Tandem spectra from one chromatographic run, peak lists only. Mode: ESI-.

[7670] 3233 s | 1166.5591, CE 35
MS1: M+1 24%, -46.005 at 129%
600.2920 | 28; 726.1672 | 209; 774.3088 | 68; 893.6183 | 75; 957.8779 | 95; 994.2395 | 121; 1004.4021 | 999; 1005.8693 | 439; 1044.3846 | 83; 1085.3118 | 65; 1104.5741 | 109; 1105.2419 | 135; 1112.2955 | 40; 1118.0060 | 143; 1141.8818 | 54

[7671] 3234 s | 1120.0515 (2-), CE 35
523.4688 | 59; 524.5296 | 94; 525.5239 | 52; 596.4222 | 21; 895.5543 | 20; 938.5393 | 28; 939.5400 | 63; 955.6376 | 159; 956.7415 | 548; 957.6017 | 999; 958.5769 | 62; 1101.5343 | 33

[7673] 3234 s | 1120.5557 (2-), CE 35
523.4611 | 56; 524.5194 | 80; 525.5095 | 80; 597.5093 | 20; 938.6643 | 21; 939.5590 | 63; 940.5487 | 43; 955.6301 | 76; 956.6475 | 320; 957.5887 | 999; 958.5842 | 664; 1101.5380 | 41

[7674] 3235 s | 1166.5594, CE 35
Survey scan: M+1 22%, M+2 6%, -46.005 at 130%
399.2612 | 45; 475.5259 | 46; 695.2350 | 205; 703.4241 | 57; 842.4938 | 56; 850.4974 | 71; 928.2323 | 73; 958.3835 | 32; 986.4546 | 38; 1004.2006 | 999; 1004.8887 | 319; 1005.9998 | 956; 1028.4408 | 44; 1066.3698 | 135; 1069.6439 | 57; 1079.9012 | 25; 1085.0837 | 132; 1088.3516 | 44; 1104.0406 | 135; 1115.1469 | 194; 1122.6061 | 30; 1148.4958 | 61

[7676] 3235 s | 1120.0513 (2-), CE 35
523.3857 | 56; 524.4868 | 68; 525.4666 | 82; 595.2646 | 22; 596.4424 | 30; 895.6079 | 25; 938.5989 | 30; 939.5839 | 62; 955.7791 | 161; 956.8138 | 532; 957.5789 | 999; 958.5969 | 54; 1101.5148 | 42

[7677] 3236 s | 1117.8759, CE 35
523.5413 | 119; 595.2731 | 31; 937.4509 | 66; 955.5367 | 999; 1099.5701 | 31

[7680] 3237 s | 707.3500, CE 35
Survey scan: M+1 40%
457.4917 | 148; 495.3965 | 221; 513.5309 | 33; 531.3740 | 999; 633.5074 | 101; 645.3660 | 26; 671.4023 | 98; 689.4863 | 630

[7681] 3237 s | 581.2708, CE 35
219.1541 | 222; 251.0101 | 390; 253.1697 | 834; 263.2633 | 961; 271.1508 | 414; 333.2150 | 344; 375.4040 | 255; 398.9922 | 269; 418.3663 | 434; 431.2636 | 213; 432.3018 | 422; 442.3358 | 213; 505.2612 | 646; 521.2778 | 879; 535.2575 | 902; 536.2918 | 526; 537.2455 | 865; 553.3137 | 255; 558.3747 | 329; 563.6060 | 999; 571.4927 | 424; 572.1139 | 660

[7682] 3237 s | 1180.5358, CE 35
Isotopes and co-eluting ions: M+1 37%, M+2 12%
558.1035 | 273; 906.3228 | 480; 951.3069 | 714; 980.3828 | 238; 1018.5396 | 249; 1100.7996 | 155; 1117.7487 | 999; 1137.4821 | 405; 1150.5068 | 319; 1158.0417 | 951

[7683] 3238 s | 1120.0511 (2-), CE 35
523.4667 | 56; 524.4686 | 64; 525.5756 | 53; 938.5834 | 21; 939.5179 | 53; 955.6301 | 143; 956.5900 | 328; 957.5618 | 999; 958.6768 | 47; 1101.5793 | 34

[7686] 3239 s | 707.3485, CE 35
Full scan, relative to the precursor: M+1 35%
457.4430 | 212; 495.4503 | 269; 531.3848 | 999; 633.3924 | 127; 671.4152 | 95; 689.4928 | 757

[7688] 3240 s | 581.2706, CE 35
199.8260 | 218; 245.0320 | 556; 253.0678 | 318; 263.0757 | 392; 271.2132 | 999; 369.1570 | 250; 395.2884 | 245; 451.2895 | 427; 452.3602 | 278; 459.4664 | 352; 493.0926 | 414; 495.2844 | 231; 509.2693 | 233; 519.5786 | 301; 521.4572 | 396; 535.1725 | 565; 537.3644 | 406; 551.4400 | 283; 558.2631 | 827; 563.4651 | 334; 564.3072 | 252; 571.4248 | 528

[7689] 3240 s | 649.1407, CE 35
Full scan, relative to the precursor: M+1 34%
269.3269 | 261; 306.2989 | 185; 313.2290 | 451; 325.8571 | 236; 369.7340 | 404; 376.3073 | 238; 473.4883 | 382; 543.4099 | 612; 551.2141 | 405; 563.5460 | 565; 586.3638 | 629; 588.3148 | 384; 589.6472 | 268; 591.3514 | 456; 603.3007 | 647; 604.9367 | 437; 607.4940 | 624; 613.2808 | 324; 620.2452 | 939; 625.6284 | 169; 631.4962 | 999; 632.6727 | 173

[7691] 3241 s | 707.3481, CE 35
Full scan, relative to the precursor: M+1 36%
457.4700 | 212; 495.4803 | 320; 513.4918 | 26; 531.3903 | 999; 633.4326 | 115; 645.5568 | 21; 671.4021 | 116; 689.4497 | 793

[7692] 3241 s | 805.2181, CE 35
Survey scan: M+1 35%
743.2595 | 22; 761.3093 | 932; 762.3298 | 999

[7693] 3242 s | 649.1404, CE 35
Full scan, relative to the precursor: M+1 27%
269.0314 | 233; 313.3659 | 852; 350.1967 | 252; 358.3788 | 237; 405.1522 | 329; 419.3931 | 286; 423.0059 | 280; 455.4565 | 252; 472.3880 | 186; 473.4723 | 999; 501.5685 | 318; 517.3087 | 332; 531.4393 | 229; 553.0983 | 313; 563.7201 | 396; 588.0708 | 365; 588.9852 | 329; 603.3314 | 293; 605.2457 | 512; 607.3994 | 464; 630.4033 | 190; 631.3447 | 429

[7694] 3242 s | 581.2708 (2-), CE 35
192.9991 | 93; 263.2123 | 209; 273.1492 | 183; 331.6087 | 86; 347.3123 | 111; 369.5753 | 145; 382.0493 | 101; 391.4209 | 87; 395.4187 | 273; 417.1437 | 86; 419.7293 | 156; 433.0887 | 248; 457.2456 | 128; 460.9871 | 96; 479.7607 | 122; 535.5674 | 247; 537.3256 | 771; 545.0842 | 106; 549.4914 | 99; 563.2027 | 576; 889.3252 | 122; 1117.5088 | 999

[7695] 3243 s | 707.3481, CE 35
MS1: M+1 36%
457.3835 | 158; 458.4383 | 163; 495.4172 | 307; 496.5302 | 196; 531.4292 | 999; 532.4122 | 813; 633.4847 | 103; 634.5088 | 101; 671.3472 | 37; 672.4820 | 93; 689.4702 | 607; 690.5219 | 561

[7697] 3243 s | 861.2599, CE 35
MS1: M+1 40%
327.1805 | 36; 359.1938 | 388; 401.1483 | 79; 415.2437 | 21; 443.1437 | 368; 503.2073 | 999

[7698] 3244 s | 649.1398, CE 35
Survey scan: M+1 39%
271.2130 | 76; 313.3285 | 45; 355.1051 | 183; 399.0195 | 69; 401.3932 | 49; 403.1464 | 210; 457.3685 | 102; 467.3547 | 55; 553.5793 | 106; 563.4276 | 87; 567.2067 | 76; 573.1009 | 69; 587.5087 | 59; 588.4263 | 41; 589.3636 | 228; 591.1399 | 49; 603.1424 | 72; 605.2952 | 999; 606.3423 | 96; 607.1670 | 130; 613.3879 | 74; 631.2355 | 112

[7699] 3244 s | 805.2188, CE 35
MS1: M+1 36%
596.4382 | 25; 624.1632 | 21; 745.4254 | 28; 759.4272 | 39; 761.2761 | 704; 762.3814 | 999; 769.4929 | 22; 787.2691 | 27

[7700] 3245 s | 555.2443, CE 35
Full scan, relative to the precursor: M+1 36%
160.8799 | 37; 174.9628 | 179; 313.3333 | 30; 333.3900 | 23; 359.2281 | 24; 379.3798 | 172; 381.1339 | 25; 413.4697 | 21; 437.2774 | 176; 475.3122 | 90; 493.3088 | 38; 495.2719 | 389; 511.2932 | 53; 519.4926 | 46; 525.2952 | 187; 537.3823 | 999

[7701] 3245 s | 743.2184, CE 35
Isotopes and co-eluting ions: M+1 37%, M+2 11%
269.0946 | 82; 270.1723 | 27; 545.2366 | 999; 546.2389 | 826; 563.2546 | 123; 564.2518 | 93; 699.2507 | 532; 700.2708 | 691

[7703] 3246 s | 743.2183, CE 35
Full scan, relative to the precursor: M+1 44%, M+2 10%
269.1476 | 50; 545.2356 | 999; 563.1990 | 126; 699.2070 | 636

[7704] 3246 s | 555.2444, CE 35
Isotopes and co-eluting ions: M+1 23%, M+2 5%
160.8978 | 28; 175.0176 | 283; 254.2584 | 52; 315.2074 | 24; 323.2217 | 21; 333.2089 | 54; 361.3019 | 51; 374.2164 | 23; 379.3547 | 183; 419.3119 | 33; 437.2547 | 242; 439.2533 | 23; 449.5206 | 22; 475.4429 | 143; 493.2580 | 157; 495.2342 | 516; 509.0764 | 23; 519.1649 | 38; 525.3056 | 260; 527.0045 | 27; 537.4137 | 999; 538.1495 | 24

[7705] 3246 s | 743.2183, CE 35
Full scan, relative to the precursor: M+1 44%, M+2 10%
269.0755 | 77; 270.1491 | 25; 545.2239 | 999; 546.2417 | 843; 563.2288 | 115; 564.3593 | 103; 699.2850 | 557; 700.2739 | 658

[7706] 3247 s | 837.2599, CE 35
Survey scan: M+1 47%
311.1219 | 321; 495.1557 | 59; 511.2641 | 161; 525.3267 | 999; 655.3482 | 29; 669.4833 | 52; 687.3473 | 119; 807.1058 | 130; 818.3394 | 20; 819.2663 | 33

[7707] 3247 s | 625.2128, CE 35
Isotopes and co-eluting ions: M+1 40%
180.9645 | 36; 225.2087 | 57; 266.9194 | 62; 285.1718 | 75; 373.1785 | 27; 399.2486 | 999; 417.2387 | 135; 578.5878 | 38; 581.4319 | 353; 607.1981 | 174

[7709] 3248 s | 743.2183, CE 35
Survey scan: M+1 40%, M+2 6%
269.0608 | 55; 545.2274 | 999; 563.2458 | 105; 699.2428 | 633

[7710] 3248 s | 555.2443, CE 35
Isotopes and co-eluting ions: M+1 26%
157.0100 | 45; 175.0080 | 142; 299.0745 | 31; 309.0731 | 25; 370.3535 | 26; 379.3942 | 180; 419.3177 | 26; 421.3063 | 30; 437.4117 | 148; 473.3932 | 26; 475.4683 | 31; 477.3450 | 26; 493.3427 | 233; 495.3676 | 382; 508.6956 | 33; 509.5195 | 73; 511.1986 | 71; 519.2245 | 44; 525.2344 | 197; 528.1439 | 27; 532.6854 | 40; 537.3218 | 999

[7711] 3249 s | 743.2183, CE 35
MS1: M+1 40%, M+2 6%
269.0713 | 70; 270.1408 | 36; 545.2567 | 727; 546.2277 | 999; 563.2578 | 93; 564.3160 | 139; 699.2554 | 245; 700.2604 | 952

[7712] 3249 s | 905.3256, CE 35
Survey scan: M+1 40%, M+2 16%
306.1977 | 27; 308.1498 | 174; 505.3122 | 23; 564.2206 | 26; 596.2739 | 33; 600.0380 | 51; 614.3981 | 26; 632.2537 | 170; 709.5975 | 27; 732.4688 | 31; 775.2469 | 21; 776.2374 | 156; 829.1667 | 68; 843.0292 | 29; 860.7045 | 325; 861.3531 | 999; 873.4197 | 92; 874.3452 | 108; 875.3680 | 120; 886.2650 | 44; 887.4074 | 221

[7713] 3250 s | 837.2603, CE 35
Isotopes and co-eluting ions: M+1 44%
311.1086 | 330; 463.3325 | 26; 495.2162 | 48; 510.5760 | 23; 511.3066 | 152; 525.2452 | 999; 655.2763 | 26; 669.2567 | 42; 687.3788 | 156; 807.4366 | 50; 818.5063 | 27

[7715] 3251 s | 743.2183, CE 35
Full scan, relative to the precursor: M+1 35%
269.0610 | 55; 545.2138 | 999; 563.2105 | 149; 699.2094 | 689

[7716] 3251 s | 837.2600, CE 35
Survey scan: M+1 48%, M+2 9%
311.1795 | 348; 463.2629 | 23; 495.3062 | 57; 511.2980 | 171; 525.2232 | 999; 639.2175 | 21; 655.3160 | 47; 669.3124 | 35; 687.2995 | 146; 807.2820 | 77

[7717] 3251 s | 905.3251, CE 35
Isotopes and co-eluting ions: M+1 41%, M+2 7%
271.9667 | 48; 308.2017 | 281; 325.3619 | 49; 552.2094 | 37; 596.3538 | 45; 598.0965 | 35; 630.9509 | 44; 632.3011 | 194; 709.3023 | 38; 732.2380 | 54; 744.4865 | 32; 776.3159 | 119; 829.4399 | 75; 843.4476 | 39; 844.2076 | 30; 860.6931 | 328; 861.4764 | 999; 873.2770 | 207; 874.3245 | 209; 875.3046 | 188; 886.6074 | 117; 887.4197 | 186

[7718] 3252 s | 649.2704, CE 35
605.3339 | 999

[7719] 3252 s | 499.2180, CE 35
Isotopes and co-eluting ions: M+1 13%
330.3579 | 42; 368.9757 | 33; 370.3077 | 47; 427.2198 | 24; 455.2940 | 999; 455.9596 | 20; 464.2428 | 28; 465.0558 | 22; 481.2597 | 57

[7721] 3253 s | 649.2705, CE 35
605.4227 | 999

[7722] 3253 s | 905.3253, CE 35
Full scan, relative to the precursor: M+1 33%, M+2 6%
306.0821 | 23; 308.0711 | 140; 325.2519 | 25; 520.3950 | 21; 596.1962 | 21; 600.1964 | 26; 632.2391 | 189; 709.1932 | 32; 732.2968 | 44; 776.1439 | 54; 829.3818 | 40; 843.3716 | 48; 861.2839 | 999; 873.1987 | 89; 874.5053 | 70; 875.3516 | 139; 887.0515 | 200

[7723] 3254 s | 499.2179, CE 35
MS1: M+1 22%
323.2110 | 22; 343.4237 | 25; 413.2364 | 78; 452.7492 | 21; 453.4756 | 26; 455.4081 | 999; 476.9477 | 23; 477.7810 | 32

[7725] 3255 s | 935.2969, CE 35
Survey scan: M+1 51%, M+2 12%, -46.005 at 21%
401.1424 | 310; 485.0329 | 285; 565.3219 | 378; 570.3434 | 148; 573.5256 | 184; 623.3931 | 149; 735.8103 | 179; 739.6819 | 172; 753.2219 | 160; 759.3582 | 158; 765.0349 | 183; 773.0195 | 314; 788.4746 | 283; 857.3437 | 236; 864.7283 | 285; 886.5273 | 147; 889.2357 | 290; 890.0198 | 194; 891.2260 | 719; 899.1992 | 190; 905.4836 | 150; 916.9938 | 999

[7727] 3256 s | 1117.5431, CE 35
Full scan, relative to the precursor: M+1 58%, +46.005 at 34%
523.4964 | 119; 595.4749 | 23; 937.4823 | 46; 955.5298 | 999; 1099.6392 | 30

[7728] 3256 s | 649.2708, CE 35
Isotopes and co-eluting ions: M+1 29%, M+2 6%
605.4096 | 999

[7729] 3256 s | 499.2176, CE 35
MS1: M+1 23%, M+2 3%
329.2130 | 26; 330.3807 | 25; 370.0494 | 21; 453.2443 | 26; 455.3492 | 999; 479.3508 | 21

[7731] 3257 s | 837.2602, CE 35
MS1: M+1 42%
311.1137 | 298; 312.2292 | 48; 495.2189 | 30; 496.2015 | 23; 511.3196 | 148; 512.2382 | 94; 525.2624 | 999; 526.3373 | 357; 639.1658 | 22; 655.2615 | 39; 656.4637 | 27; 669.2966 | 39; 687.3646 | 119; 688.2839 | 71; 807.3166 | 82; 808.3049 | 53

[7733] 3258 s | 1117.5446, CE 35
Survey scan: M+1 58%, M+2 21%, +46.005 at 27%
523.5243 | 114; 595.4387 | 33; 893.3711 | 22; 937.4642 | 54; 955.6080 | 999; 1099.5510 | 22

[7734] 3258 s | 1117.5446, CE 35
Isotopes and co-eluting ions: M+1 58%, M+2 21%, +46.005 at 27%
523.4934 | 146; 524.4386 | 67; 595.3558 | 23; 596.3859 | 24; 613.5581 | 35; 937.4564 | 69; 938.6714 | 42; 955.5199 | 999; 956.5615 | 817; 1099.5098 | 33; 1100.5078 | 35

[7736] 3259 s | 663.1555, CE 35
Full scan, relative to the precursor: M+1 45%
287.1534 | 106; 307.7239 | 90; 341.1425 | 64; 367.4100 | 56; 395.3254 | 78; 399.3732 | 73; 437.1699 | 62; 469.1945 | 79; 544.9378 | 156; 563.2480 | 142; 577.1350 | 70; 583.1594 | 48; 589.4695 | 99; 605.5200 | 73; 617.0552 | 537; 618.4179 | 405; 619.2800 | 999; 626.0735 | 67; 627.4250 | 100; 634.0308 | 92; 644.8414 | 495; 645.5475 | 85

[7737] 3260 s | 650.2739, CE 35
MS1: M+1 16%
605.3112 | 82; 606.3798 | 999

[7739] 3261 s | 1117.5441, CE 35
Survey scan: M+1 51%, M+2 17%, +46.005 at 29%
523.5569 | 123; 595.3871 | 33; 893.4641 | 26; 937.4971 | 67; 955.5785 | 999; 1099.4757 | 42

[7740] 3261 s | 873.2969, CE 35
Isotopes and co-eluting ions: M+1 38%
254.1092 | 96; 272.1715 | 304; 293.2462 | 261; 306.0707 | 479; 308.1323 | 637; 327.2529 | 83; 420.4069 | 68; 520.2402 | 71; 564.0675 | 148; 566.3868 | 296; 582.0717 | 64; 599.7171 | 407; 600.3945 | 999; 729.3192 | 54; 743.5164 | 151; 744.3997 | 968; 828.4971 | 54; 829.3524 | 569; 841.7930 | 77; 843.3299 | 73; 854.7002 | 143; 855.4811 | 679

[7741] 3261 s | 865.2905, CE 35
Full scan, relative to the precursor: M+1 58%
296.1182 | 25; 311.1823 | 470; 343.1171 | 30; 355.2086 | 47; 357.2214 | 311; 403.1265 | 28; 411.2769 | 194; 503.3541 | 40; 505.3046 | 735; 506.3692 | 39; 507.2849 | 251; 517.2581 | 300; 535.1426 | 290; 539.2030 | 42; 553.2687 | 999; 669.4084 | 49; 703.3945 | 40; 739.7694 | 27; 785.1612 | 34; 828.6927 | 31; 834.2421 | 28; 846.0629 | 26

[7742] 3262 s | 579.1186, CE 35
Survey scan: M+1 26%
375.1155 | 999

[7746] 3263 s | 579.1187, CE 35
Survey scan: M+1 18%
375.1122 | 999

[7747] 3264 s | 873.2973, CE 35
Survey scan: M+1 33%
254.1550 | 36; 272.1389 | 190; 291.0480 | 30; 293.2612 | 159; 306.1339 | 252; 308.1003 | 297; 327.2936 | 34; 520.2884 | 39; 545.3201 | 31; 564.2278 | 97; 566.2466 | 251; 582.3583 | 40; 600.3106 | 999; 615.2752 | 56; 726.2045 | 45; 743.3028 | 61; 744.2816 | 644; 828.1359 | 42; 829.2841 | 265; 843.4249 | 66; 854.3900 | 126; 855.3755 | 695

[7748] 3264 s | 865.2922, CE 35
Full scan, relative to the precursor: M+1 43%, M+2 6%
311.0706 | 501; 343.2634 | 72; 355.1894 | 66; 357.2139 | 405; 371.2953 | 40; 397.3736 | 43; 411.2374 | 182; 444.1966 | 37; 502.9705 | 43; 504.7079 | 50; 505.3504 | 568; 507.2380 | 382; 517.3401 | 339; 535.1987 | 395; 539.2419 | 38; 553.2554 | 999; 703.3738 | 109; 745.5383 | 43; 817.2913 | 86; 834.3192 | 53; 843.0024 | 58; 846.9544 | 70

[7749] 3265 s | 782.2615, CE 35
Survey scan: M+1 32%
311.3420 | 35; 446.9824 | 45; 506.4663 | 53; 570.2293 | 38; 606.3099 | 999; 608.3686 | 26; 620.3836 | 32; 627.5234 | 51; 664.5142 | 30; 682.5836 | 25; 686.1356 | 39; 693.2775 | 34; 705.7567 | 56; 710.5740 | 25; 722.2009 | 54; 728.4022 | 50; 736.3528 | 40; 737.7011 | 28; 738.3212 | 119; 746.8167 | 29; 762.9882 | 24; 764.2338 | 95

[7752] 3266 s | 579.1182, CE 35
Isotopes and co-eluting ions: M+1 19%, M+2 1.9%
375.1259 | 999

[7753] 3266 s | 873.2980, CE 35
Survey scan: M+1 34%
254.0506 | 62; 272.1276 | 267; 306.1591 | 206; 308.2402 | 169; 327.3593 | 42; 435.2614 | 42; 471.3226 | 43; 520.2139 | 40; 564.1595 | 69; 566.3257 | 221; 582.2966 | 51; 600.1993 | 999; 726.3069 | 93; 743.4177 | 121; 744.3588 | 802; 828.4047 | 74; 829.4490 | 298; 837.3400 | 38; 842.7281 | 53; 843.4009 | 76; 853.9025 | 76; 855.2527 | 542

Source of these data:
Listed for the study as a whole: Petroselinum crispum, blank sample
Acquired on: LTQ-FT (Thermo Fisher Scientific)
Run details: tissue: root; organism: Petroselinum crispum; treatment: cultivation shelf grown, 34S labeled; cultivar: Paramount
Project: LC-MS analysis of parsley
Accession: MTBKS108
